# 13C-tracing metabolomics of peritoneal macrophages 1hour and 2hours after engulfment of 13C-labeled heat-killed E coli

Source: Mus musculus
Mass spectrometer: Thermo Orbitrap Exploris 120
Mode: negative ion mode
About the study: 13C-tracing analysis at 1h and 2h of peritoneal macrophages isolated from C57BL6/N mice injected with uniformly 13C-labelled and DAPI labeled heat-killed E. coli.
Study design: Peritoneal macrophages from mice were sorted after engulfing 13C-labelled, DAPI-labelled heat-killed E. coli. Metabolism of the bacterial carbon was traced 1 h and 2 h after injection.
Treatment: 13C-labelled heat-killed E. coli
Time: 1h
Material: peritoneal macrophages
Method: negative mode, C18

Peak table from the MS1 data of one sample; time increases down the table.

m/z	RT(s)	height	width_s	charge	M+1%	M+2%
760.940	37	9.7e4	4	-	-	-
374.969	38	4.3e5	6	-	-	-
113.989	38	3.2e5	8	-	-	-
156.991	38	3.1e5	7	-	-	-
442.956	38	2.3e5	6	-	-	-
364.940	38	1.8e5	2	-	-	-
678.937	38	1.8e5	2	-	-	-
851.014	38	1.8e5	2	-	-	-
688.965	38	1.7e5	3	-	-	-
263.980	38	1.5e5	6	-	-	-
716.935	38	1.5e5	4	-	-	-
636.928	38	1.4e5	2	-	-	-
598.931	38	1.4e5	2	-	-	-
568.923	38	1.2e5	5	-	-	-
500.915	38	1.1e5	3	-	-	-
654.892	38	9.3e4	2	-	-	-
714.955	38	9.3e4	2	-	-	-
918.917	38	7.7e4	2	-	-	-
769.010	38	3.9e5	3	-	-	-
730.950	38	2.7e5	4	-	-	-
292.966	38	2.4e5	5	-	-	-
672.909	38	1.7e5	5	-	-	-
648.863	38	1.4e5	3	-	-	-
798.937	38	1.3e5	1	-	-	-
836.914	38	1.3e5	4	-	-	-
658.893	38	1.1e5	4	-	-	-
554.925	38	1.1e5	4	-	-	-
98.025	38	9.3e4	2	-	-	-
306.956	38	1.5e5	4	-	-	-
754.912	38	1.3e5	5	-	-	-
320.971	38	1.1e5	3	-	-	-
292.940	38	1.1e5	4	-	-	-
864.946	38	9.6e4	3	-	-	-
372.927	39	1.0e5	4	-	-	-
129.056	39	1.4e5	2	-	-	-
99.009	39	9.8e4	2	-	-	-
702.919	39	7.5e4	2	-	-	-
103.040	39	5.9e5	2	-	-	-
141.021	39	2.4e5	2	-	-	-
203.092	39	2.3e5	1	-	-	-
